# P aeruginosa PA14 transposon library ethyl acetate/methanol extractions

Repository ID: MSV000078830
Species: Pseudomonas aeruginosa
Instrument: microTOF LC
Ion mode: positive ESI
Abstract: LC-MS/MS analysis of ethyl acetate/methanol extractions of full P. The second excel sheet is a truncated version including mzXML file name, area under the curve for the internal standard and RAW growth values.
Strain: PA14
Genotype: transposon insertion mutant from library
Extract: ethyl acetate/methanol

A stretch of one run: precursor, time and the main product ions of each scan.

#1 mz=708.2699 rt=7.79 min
peak 271.2178 I=23 | peak 299.0280 I=63 | peak 300.0373 I=35 | peak 301.0352 I=33 | peak 302.1770 I=24 | peak 315.0582 I=39 | peak 317.0354 I=39 | peak 333.0469 I=58 | peak 335.0617 I=27 | peak 345.0512 I=33 | peak 361.0669 I=37 | peak 368.1932 I=22 | peak 383.0730 I=52 | peak 385.0831 I=24 | peak 405.0165 I=27 | peak 416.1235 I=25 | peak 417.1028 I=50 | peak 421.0922 I=24 | peak 433.1191 I=63 | peak 435.1168 I=36 | peak 445.0509 I=28 | peak 461.0831 I=30 | peak 463.0520 I=22 | peak 533.2018 I=29 | peak 595.1484 I=52 | peak 651.2037 I=98 | peak 652.2076 I=41 | peak 653.2195 I=48 | peak 667.2393 I=999 | peak 668.2430 I=270 | peak 669.2352 I=391 | peak 670.2364 I=124 | peak 671.2238 I=32 | peak 685.2695 I=33 | peak 686.3099 I=29 | peak 708.2666 I=25

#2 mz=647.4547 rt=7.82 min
peak 102.1270 I=41 | peak 108.0129 I=40 | peak 122.0771 I=29 | peak 167.0702 I=26 | peak 174.0623 I=31 | peak 185.0793 I=31 | peak 193.0506 I=30 | peak 195.0611 I=85 | peak 207.0714 I=28 | peak 213.0750 I=189 | peak 231.1304 I=32 | peak 240.1414 I=28 | peak 262.1466 I=39 | peak 286.1505 I=36 | peak 318.1709 I=34 | peak 334.1475 I=39 | peak 362.1622 I=39 | peak 363.1576 I=32 | peak 365.1889 I=30 | peak 366.1884 I=43 | peak 389.2700 I=51 | peak 391.3029 I=45 | peak 392.2759 I=33 | peak 393.2613 I=28 | peak 405.2018 I=48 | peak 420.2274 I=33 | peak 423.2116 I=34 | peak 430.2032 I=34 | peak 535.3262 I=214 | peak 536.3412 I=78 | peak 537.3361 I=87 | peak 589.4514 I=30 | peak 590.4655 I=37 | peak 644.5812 I=36 | peak 645.4982 I=92 | peak 647.4484 I=999

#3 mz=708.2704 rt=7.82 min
peak 197.1318 I=33 | peak 226.9536 I=31 | peak 251.2507 I=30 | peak 269.0962 I=30 | peak 279.1054 I=39 | peak 299.0275 I=87 | peak 315.0602 I=39 | peak 317.0482 I=35 | peak 333.0557 I=175 | peak 357.0253 I=30 | peak 361.0592 I=39 | peak 383.0778 I=82 | peak 399.0930 I=31 | peak 401.1417 I=31 | peak 405.0047 I=40 | peak 415.1259 I=33 | peak 433.1197 I=87 | peak 435.1189 I=37 | peak 454.3157 I=33 | peak 462.0653 I=37 | peak 486.3958 I=32 | peak 594.3964 I=31 | peak 637.1830 I=44 | peak 651.2152 I=111 | peak 652.2195 I=85 | peak 653.2071 I=62 | peak 654.2067 I=32 | peak 667.2344 I=999 | peak 668.2422 I=312 | peak 669.2332 I=367 | peak 670.2352 I=151 | peak 671.2194 I=82 | peak 685.2543 I=51 | peak 686.2569 I=35 | peak 687.2420 I=55 | peak 706.4647 I=66

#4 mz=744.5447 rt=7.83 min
peak 159.0828 I=99 | peak 161.0578 I=72 | peak 177.0859 I=76 | peak 187.0804 I=161 | peak 205.0866 I=419 | peak 215.0790 I=97 | peak 216.1389 I=121 | peak 223.0924 I=178 | peak 233.0789 I=216 | peak 234.1540 I=110 | peak 251.0908 I=999 | peak 252.0900 I=68 | peak 262.1335 I=80 | peak 269.1034 I=730 | peak 270.1122 I=171 | peak 290.1356 I=97 | peak 306.1361 I=76 | peak 308.1437 I=74 | peak 317.1685 I=70 | peak 324.1450 I=74 | peak 403.2261 I=97 | peak 460.2688 I=152 | peak 463.2234 I=214 | peak 572.3900 I=99 | peak 575.3641 I=161 | peak 630.4070 I=155 | peak 632.4012 I=91 | peak 635.3774 I=116 | peak 684.5056 I=102 | peak 685.5411 I=68 | peak 686.4570 I=72 | peak 687.4782 I=201 | peak 722.4371 I=85 | peak 741.4573 I=80 | peak 742.5295 I=284 | peak 744.5390 I=737

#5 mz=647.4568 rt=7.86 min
peak 116.0603 I=67 | peak 149.0634 I=76 | peak 165.0500 I=62 | peak 193.0547 I=76 | peak 197.9833 I=59 | peak 209.0669 I=98 | peak 209.1315 I=62 | peak 211.0624 I=180 | peak 213.0748 I=191 | peak 263.1388 I=73 | peak 270.9926 I=56 | peak 279.1536 I=84 | peak 293.0565 I=81 | peak 307.3615 I=65 | peak 360.2126 I=87 | peak 363.1763 I=62 | peak 372.1790 I=59 | peak 391.2763 I=194 | peak 406.2258 I=79 | peak 408.2158 I=67 | peak 423.1929 I=129 | peak 457.3104 I=67 | peak 474.1049 I=67 | peak 474.2159 I=67 | peak 475.3233 I=65 | peak 476.3157 I=115 | peak 535.3300 I=547 | peak 536.3263 I=121 | peak 561.3865 I=59 | peak 587.4202 I=84 | peak 590.4260 I=67 | peak 604.3846 I=59 | peak 604.5727 I=81 | peak 624.8793 I=65 | peak 645.4916 I=104 | peak 647.4550 I=999

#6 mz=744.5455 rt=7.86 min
peak 89.0609 I=88 | peak 123.0992 I=70 | peak 131.0885 I=64 | peak 135.0441 I=76 | peak 177.0912 I=123 | peak 187.0687 I=97 | peak 205.0920 I=146 | peak 206.0884 I=68 | peak 215.0638 I=160 | peak 216.1406 I=82 | peak 223.0977 I=148 | peak 233.0771 I=347 | peak 244.1324 I=97 | peak 251.0944 I=448 | peak 252.0990 I=146 | peak 262.1520 I=86 | peak 269.1016 I=999 | peak 280.1631 I=117 | peak 287.1871 I=70 | peak 289.1239 I=99 | peak 292.1447 I=66 | peak 305.1762 I=88 | peak 308.1488 I=228 | peak 309.1467 I=64 | peak 401.2401 I=119 | peak 403.2041 I=121 | peak 485.0903 I=76 | peak 572.3965 I=255 | peak 575.3465 I=115 | peak 627.4632 I=76 | peak 630.4091 I=86 | peak 631.4080 I=80 | peak 635.3904 I=101 | peak 684.5222 I=164 | peak 687.4934 I=206 | peak 742.5178 I=173

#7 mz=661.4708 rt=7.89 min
peak 135.0818 I=40 | peak 162.0674 I=40 | peak 179.0765 I=51 | peak 180.0737 I=46 | peak 197.0824 I=127 | peak 198.1099 I=31 | peak 205.1147 I=51 | peak 207.0703 I=51 | peak 224.9910 I=48 | peak 225.0757 I=242 | peak 226.0822 I=66 | peak 227.0800 I=59 | peak 265.0638 I=48 | peak 325.0890 I=45 | peak 377.1917 I=147 | peak 378.1924 I=52 | peak 419.2118 I=76 | peak 437.2194 I=133 | peak 438.2286 I=39 | peak 478.3219 I=46 | peak 489.3135 I=73 | peak 504.4305 I=62 | peak 507.1685 I=39 | peak 546.3680 I=40 | peak 547.3763 I=45 | peak 549.3524 I=145 | peak 550.3468 I=100 | peak 551.3210 I=40 | peak 559.1658 I=48 | peak 573.4388 I=34 | peak 577.3682 I=49 | peak 601.4518 I=66 | peak 621.7635 I=32 | peak 658.5046 I=45 | peak 659.5131 I=82 | peak 661.4697 I=999

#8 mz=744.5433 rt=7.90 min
peak 155.0530 I=105 | peak 205.0911 I=327 | peak 208.1014 I=120 | peak 216.1334 I=136 | peak 218.1598 I=183 | peak 223.1148 I=109 | peak 233.0828 I=218 | peak 234.1459 I=120 | peak 240.1728 I=101 | peak 244.1292 I=97 | peak 248.1302 I=120 | peak 251.0951 I=999 | peak 260.1675 I=97 | peak 262.1451 I=218 | peak 266.1472 I=101 | peak 269.1005 I=303 | peak 290.1422 I=105 | peak 308.1449 I=416 | peak 311.0732 I=97 | peak 322.2222 I=105 | peak 401.2550 I=163 | peak 425.3549 I=155 | peak 445.2215 I=97 | peak 458.2674 I=101 | peak 460.2790 I=276 | peak 572.4196 I=210 | peak 575.3559 I=124 | peak 627.2589 I=105 | peak 630.3890 I=206 | peak 633.4319 I=179 | peak 684.5357 I=179 | peak 688.5008 I=101 | peak 700.4683 I=113 | peak 741.5364 I=105 | peak 742.5417 I=229 | peak 744.5422 I=785

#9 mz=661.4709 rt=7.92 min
peak 121.0297 I=17 | peak 133.0692 I=16 | peak 135.0450 I=16 | peak 151.0821 I=22 | peak 161.0578 I=73 | peak 163.0813 I=26 | peak 179.0728 I=105 | peak 189.0507 I=26 | peak 197.0828 I=46 | peak 207.0704 I=59 | peak 208.0657 I=22 | peak 225.0780 I=416 | peak 226.0797 I=25 | peak 243.0875 I=33 | peak 265.0800 I=20 | peak 307.0844 I=21 | peak 325.0937 I=18 | peak 325.8716 I=17 | peak 377.1967 I=83 | peak 378.2027 I=20 | peak 434.2551 I=16 | peak 437.2120 I=80 | peak 438.2090 I=20 | peak 439.2119 I=15 | peak 489.3170 I=95 | peak 490.3243 I=29 | peak 546.3869 I=24 | peak 549.3464 I=109 | peak 550.3521 I=38 | peak 551.3485 I=18 | peak 601.4416 I=113 | peak 602.4593 I=29 | peak 607.4013 I=15 | peak 658.5076 I=81 | peak 659.5004 I=57 | peak 661.4698 I=999

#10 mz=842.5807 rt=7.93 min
peak 121.0718 I=138 | peak 122.0979 I=96 | peak 164.0863 I=134 | peak 176.1049 I=103 | peak 230.1742 I=121 | peak 254.1535 I=255 | peak 257.1573 I=114 | peak 258.1396 I=100 | peak 272.1629 I=141 | peak 282.1499 I=258 | peak 283.1527 I=148 | peak 291.1602 I=145 | peak 300.1626 I=489 | peak 307.1403 I=93 | peak 309.1319 I=134 | peak 310.1570 I=186 | peak 317.2154 I=172 | peak 318.1782 I=324 | peak 324.1479 I=96 | peak 328.1553 I=186 | peak 329.1476 I=131 | peak 344.1987 I=100 | peak 346.1717 I=593 | peak 347.1496 I=103 | peak 353.1489 I=172 | peak 364.1786 I=272 | peak 391.2323 I=100 | peak 446.1643 I=96 | peak 489.6811 I=131 | peak 498.2802 I=158 | peak 610.4157 I=117 | peak 618.3318 I=110 | peak 722.5582 I=96 | peak 782.5621 I=220 | peak 783.5454 I=141 | peak 842.5806 I=999

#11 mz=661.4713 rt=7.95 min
peak 130.1624 I=16 | peak 133.0672 I=28 | peak 135.0780 I=20 | peak 151.0782 I=14 | peak 161.0607 I=93 | peak 163.0751 I=19 | peak 179.0708 I=63 | peak 189.0572 I=62 | peak 197.0810 I=39 | peak 198.0830 I=20 | peak 207.0660 I=185 | peak 208.0727 I=21 | peak 225.0775 I=548 | peak 226.0821 I=66 | peak 227.0927 I=13 | peak 243.0879 I=78 | peak 356.2165 I=14 | peak 377.1942 I=82 | peak 378.1944 I=20 | peak 408.7847 I=12 | peak 434.2418 I=20 | peak 437.2113 I=42 | peak 489.3223 I=153 | peak 490.3214 I=31 | peak 546.3863 I=17 | peak 547.3823 I=13 | peak 549.3396 I=109 | peak 550.3467 I=66 | peak 601.4424 I=157 | peak 602.4445 I=85 | peak 633.5161 I=11 | peak 658.5113 I=92 | peak 659.5062 I=76 | peak 661.4676 I=999

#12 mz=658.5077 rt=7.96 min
peak 85.1063 I=31 | peak 133.0743 I=30 | peak 135.0743 I=24 | peak 151.0788 I=59 | peak 161.0609 I=102 | peak 167.1455 I=36 | peak 179.0736 I=124 | peak 189.0617 I=64 | peak 193.0557 I=22 | peak 197.0804 I=47 | peak 207.0656 I=272 | peak 225.0784 I=999 | peak 226.0788 I=40 | peak 232.0827 I=29 | peak 234.1556 I=29 | peak 243.0890 I=128 | peak 251.0908 I=22 | peak 265.0564 I=23 | peak 270.1866 I=29 | peak 319.1858 I=23 | peak 325.1004 I=29 | peak 355.1994 I=22 | peak 377.2012 I=123 | peak 429.1492 I=40 | peak 432.2268 I=35 | peak 434.2554 I=105 | peak 437.2251 I=28 | peak 489.3242 I=186 | peak 546.3745 I=61 | peak 547.3861 I=39 | peak 549.3484 I=92 | peak 554.7432 I=27 | peak 601.4462 I=170 | peak 603.4635 I=26 | peak 656.4927 I=86 | peak 658.5074 I=406

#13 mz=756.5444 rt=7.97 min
peak 105.0599 I=56 | peak 146.1062 I=60 | peak 165.0672 I=79 | peak 182.1871 I=76 | peak 183.1261 I=63 | peak 201.1152 I=67 | peak 216.1029 I=53 | peak 219.0740 I=60 | peak 225.0865 I=51 | peak 228.1391 I=276 | peak 241.0527 I=63 | peak 246.1561 I=192 | peak 256.1357 I=248 | peak 274.1450 I=167 | peak 292.1497 I=72 | peak 302.1400 I=111 | peak 303.1388 I=118 | peak 318.1769 I=63 | peak 320.1507 I=447 | peak 321.1505 I=174 | peak 338.1583 I=153 | peak 339.1436 I=67 | peak 355.2114 I=63 | peak 360.1297 I=72 | peak 419.2248 I=51 | peak 420.1519 I=63 | peak 472.2740 I=313 | peak 473.2736 I=118 | peak 532.2910 I=60 | peak 584.3942 I=223 | peak 585.3994 I=107 | peak 644.4138 I=264 | peak 696.5149 I=218 | peak 697.5162 I=104 | peak 753.5305 I=58 | peak 756.5457 I=999

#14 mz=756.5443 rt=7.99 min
peak 117.0927 I=69 | peak 137.0066 I=69 | peak 150.0846 I=75 | peak 165.0626 I=71 | peak 206.1191 I=63 | peak 228.1433 I=61 | peak 229.1238 I=81 | peak 238.1214 I=57 | peak 246.1541 I=138 | peak 256.1384 I=120 | peak 258.1481 I=65 | peak 274.1420 I=189 | peak 275.1412 I=102 | peak 284.1319 I=87 | peak 298.2116 I=61 | peak 302.1357 I=154 | peak 304.1518 I=59 | peak 312.1856 I=57 | peak 320.1490 I=637 | peak 321.1481 I=140 | peak 360.1372 I=183 | peak 439.2813 I=61 | peak 441.1803 I=59 | peak 472.2672 I=162 | peak 473.2675 I=93 | peak 501.3177 I=65 | peak 532.2850 I=102 | peak 533.2628 I=71 | peak 571.8345 I=69 | peak 584.3928 I=331 | peak 585.4083 I=61 | peak 644.4097 I=124 | peak 645.4083 I=63 | peak 696.5159 I=179 | peak 697.5227 I=79 | peak 756.5404 I=999

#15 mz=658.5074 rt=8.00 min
peak 151.1015 I=76 | peak 161.0625 I=86 | peak 165.0582 I=40 | peak 168.0029 I=60 | peak 179.0755 I=214 | peak 180.0589 I=43 | peak 189.0550 I=55 | peak 197.0786 I=43 | peak 202.0126 I=46 | peak 207.0661 I=224 | peak 208.0795 I=55 | peak 225.0774 I=999 | peak 226.0746 I=72 | peak 243.0891 I=45 | peak 265.0656 I=40 | peak 269.0969 I=65 | peak 271.1711 I=43 | peak 304.1184 I=46 | peak 320.1074 I=76 | peak 322.1281 I=50 | peak 337.2080 I=41 | peak 343.1330 I=50 | peak 430.4158 I=40 | peak 434.2520 I=41 | peak 437.1997 I=81 | peak 487.3815 I=41 | peak 489.3162 I=203 | peak 544.3590 I=119 | peak 546.3782 I=62 | peak 547.4034 I=41 | peak 548.3787 I=43 | peak 549.3362 I=129 | peak 590.4946 I=48 | peak 601.4382 I=164 | peak 656.4874 I=127 | peak 658.5043 I=458

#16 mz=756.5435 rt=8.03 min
peak 150.1232 I=59 | peak 176.0863 I=51 | peak 179.0761 I=63 | peak 200.1411 I=94 | peak 229.1191 I=98 | peak 233.1546 I=59 | peak 246.1443 I=126 | peak 256.1368 I=186 | peak 267.1651 I=53 | peak 274.1431 I=108 | peak 284.1161 I=57 | peak 292.1548 I=84 | peak 301.1126 I=61 | peak 302.1389 I=51 | peak 320.1498 I=292 | peak 321.1524 I=79 | peak 360.1408 I=106 | peak 366.2369 I=65 | peak 384.3752 I=53 | peak 454.2881 I=55 | peak 472.2667 I=159 | peak 473.2643 I=69 | peak 474.2701 I=63 | peak 532.2898 I=63 | peak 584.3947 I=218 | peak 585.3820 I=104 | peak 586.4152 I=104 | peak 616.7306 I=71 | peak 644.3945 I=153 | peak 645.4225 I=73 | peak 679.4604 I=51 | peak 696.5245 I=185 | peak 697.5148 I=63 | peak 698.5324 I=49 | peak 706.8629 I=73 | peak 756.5346 I=999

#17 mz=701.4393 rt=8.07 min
peak 261.1762 I=783 | peak 302.1964 I=999 | peak 463.2834 I=756 | peak 531.2413 I=810 | peak 624.3974 I=594 | peak 697.5200 I=621

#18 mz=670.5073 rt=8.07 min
peak 206.1451 I=41 | peak 229.1954 I=37 | peak 235.0902 I=39 | peak 260.1780 I=36 | peak 283.2669 I=47 | peak 284.2762 I=39 | peak 311.3281 I=45 | peak 316.1036 I=82 | peak 334.1335 I=54 | peak 361.2393 I=51 | peak 387.1655 I=41 | peak 428.2205 I=58 | peak 446.2456 I=191 | peak 447.2514 I=39 | peak 551.4540 I=43 | peak 558.3654 I=307 | peak 559.3820 I=51 | peak 615.4626 I=62 | peak 629.3606 I=94 | peak 630.4484 I=43 | peak 668.6296 I=37 | peak 670.4987 I=999

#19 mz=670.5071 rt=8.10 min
peak 174.1277 I=133 | peak 177.0839 I=70 | peak 181.0414 I=101 | peak 204.1353 I=119 | peak 221.1315 I=105 | peak 225.1398 I=80 | peak 248.1257 I=80 | peak 283.2650 I=84 | peak 284.2636 I=84 | peak 309.2265 I=66 | peak 310.2810 I=87 | peak 334.1161 I=147 | peak 335.1466 I=94 | peak 382.3245 I=91 | peak 418.2520 I=105 | peak 428.2419 I=87 | peak 446.2451 I=500 | peak 447.2609 I=91 | peak 455.3165 I=77 | peak 471.1057 I=105 | peak 471.3132 I=84 | peak 558.3697 I=999 | peak 559.3837 I=52 | peak 560.3817 I=122 | peak 630.3642 I=77 | peak 644.3313 I=77

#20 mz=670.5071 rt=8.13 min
peak 86.0954 I=151 | peak 181.0414 I=111 | peak 187.1380 I=81 | peak 258.1446 I=98 | peak 283.2650 I=87 | peak 284.2635 I=67 | peak 285.0163 I=84 | peak 293.1269 I=94 | peak 311.2810 I=87 | peak 316.1185 I=81 | peak 334.1221 I=232 | peak 336.1157 I=67 | peak 428.2308 I=138 | peak 442.8360 I=104 | peak 446.2462 I=908 | peak 447.2427 I=175 | peak 448.2549 I=118 | peak 531.3699 I=77 | peak 558.3672 I=999 | peak 559.3748 I=286 | peak 563.3988 I=98 | peak 583.3769 I=84 | peak 629.3563 I=71 | peak 632.3821 I=64

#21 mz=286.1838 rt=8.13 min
peak 117.0566 I=124 | peak 128.0686 I=132 | peak 133.0425 I=120 | peak 143.9620 I=124 | peak 144.0920 I=83 | peak 146.0547 I=107 | peak 147.0641 I=124 | peak 172.0815 I=149 | peak 174.0539 I=264 | peak 175.0613 I=648 | peak 176.0621 I=91 | peak 186.0517 I=999 | peak 187.0596 I=136 | peak 188.0750 I=256 | peak 190.0792 I=83 | peak 192.0616 I=111 | peak 198.0850 I=62 | peak 199.0943 I=285 | peak 200.0668 I=99 | peak 201.0928 I=124 | peak 202.0733 I=99 | peak 214.0798 I=132 | peak 215.0789 I=161 | peak 229.1553 I=87 | peak 230.1115 I=83 | peak 251.9151 I=83

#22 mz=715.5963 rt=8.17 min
peak 130.1596 I=999 | peak 131.1629 I=223 | peak 132.1702 I=57 | peak 244.2076 I=79 | peak 257.2361 I=68 | peak 270.1804 I=57 | peak 285.2878 I=52 | peak 363.2052 I=59 | peak 371.1685 I=54 | peak 418.2556 I=43 | peak 481.4589 I=48 | peak 489.2523 I=54 | peak 524.4036 I=45 | peak 530.3709 I=41 | peak 572.4782 I=36 | peak 575.4843 I=70 | peak 577.5157 I=145 | peak 586.4274 I=36

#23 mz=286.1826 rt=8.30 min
peak 118.0677 I=65 | peak 145.0527 I=83 | peak 146.0600 I=39 | peak 147.0687 I=122 | peak 159.0682 I=181 | peak 175.0626 I=405 | peak 176.0696 I=57 | peak 184.0770 I=61 | peak 185.0807 I=87 | peak 186.0577 I=676 | peak 187.0494 I=51 | peak 188.0723 I=161 | peak 189.0735 I=61 | peak 200.0738 I=67 | peak 201.0816 I=45 | peak 202.0833 I=59 | peak 213.1149 I=71 | peak 226.1206 I=47 | peak 240.2419 I=53 | peak 242.1525 I=55 | peak 268.1788 I=102 | peak 286.1853 I=999

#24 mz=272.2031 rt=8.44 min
peak 131.0744 I=97 | peak 145.0524 I=78 | peak 146.0598 I=124 | peak 147.0552 I=73 | peak 158.0636 I=65 | peak 159.0696 I=374 | peak 160.0699 I=151 | peak 161.0786 I=78 | peak 162.0508 I=62 | peak 169.0874 I=108 | peak 172.0803 I=302 | peak 173.0826 I=180 | peak 184.0764 I=479 | peak 185.0830 I=189 | peak 186.0876 I=73 | peak 198.1275 I=51 | peak 202.1038 I=65 | peak 260.2834 I=100 | peak 270.1859 I=576 | peak 270.3329 I=78 | peak 272.2031 I=999

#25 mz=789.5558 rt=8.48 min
peak 130.1567 I=403 | peak 159.0789 I=250 | peak 179.1030 I=250 | peak 189.0909 I=461 | peak 199.0709 I=288 | peak 207.1059 I=500 | peak 233.0817 I=259 | peak 234.1653 I=240 | peak 235.1030 I=990 | peak 241.2307 I=279 | peak 260.1706 I=403 | peak 261.0757 I=768 | peak 262.0967 I=317 | peak 279.0866 I=999 | peak 281.0965 I=298 | peak 289.1940 I=384 | peak 297.0959 I=750 | peak 304.1864 I=500 | peak 319.1743 I=240 | peak 371.1474 I=298 | peak 450.2114 I=317 | peak 505.2833 I=259 | peak 512.4067 I=250 | peak 523.8102 I=413 | peak 552.3435 I=221 | peak 561.3380 I=240 | peak 562.3351 I=480 | peak 565.3008 I=240 | peak 617.3927 I=288 | peak 618.4141 I=327 | peak 641.9342 I=250 | peak 677.4399 I=682 | peak 729.5413 I=423 | peak 730.5436 I=250 | peak 786.5907 I=403 | peak 787.5688 I=231

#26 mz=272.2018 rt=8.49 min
peak 158.0595 I=90 | peak 159.0724 I=204 | peak 162.0627 I=92 | peak 168.0779 I=67 | peak 172.0742 I=288 | peak 173.8701 I=73 | peak 174.0551 I=81 | peak 175.0615 I=67 | peak 182.0924 I=78 | peak 184.0710 I=182 | peak 185.0836 I=131 | peak 186.0936 I=215 | peak 188.0755 I=84 | peak 199.0619 I=78 | peak 202.0860 I=101 | peak 270.1838 I=411 | peak 272.2012 I=999

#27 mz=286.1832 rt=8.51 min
peak 90.9845 I=73 | peak 117.0589 I=60 | peak 121.1139 I=64 | peak 130.0697 I=46 | peak 146.0680 I=62 | peak 147.0744 I=89 | peak 159.0712 I=54 | peak 174.0599 I=44 | peak 175.0621 I=274 | peak 176.0708 I=162 | peak 184.0831 I=104 | peak 185.0756 I=85 | peak 186.0581 I=332 | peak 187.0606 I=129 | peak 188.0670 I=297 | peak 189.0742 I=46 | peak 198.0923 I=69 | peak 199.0714 I=46 | peak 200.0752 I=58 | peak 201.0771 I=69 | peak 202.0934 I=102 | peak 216.1033 I=62 | peak 225.9868 I=83 | peak 240.2371 I=33 | peak 268.1897 I=54 | peak 270.1767 I=42 | peak 284.3411 I=79 | peak 286.1847 I=999

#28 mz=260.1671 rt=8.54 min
peak 146.0629 I=196 | peak 147.0708 I=116 | peak 159.0708 I=68 | peak 162.0592 I=142 | peak 172.0845 I=74 | peak 174.0046 I=77 | peak 175.0620 I=261 | peak 176.0639 I=68 | peak 184.0760 I=105 | peak 186.0617 I=82 | peak 188.0735 I=187 | peak 189.0790 I=111 | peak 242.1523 I=74 | peak 258.1491 I=68 | peak 260.1672 I=999
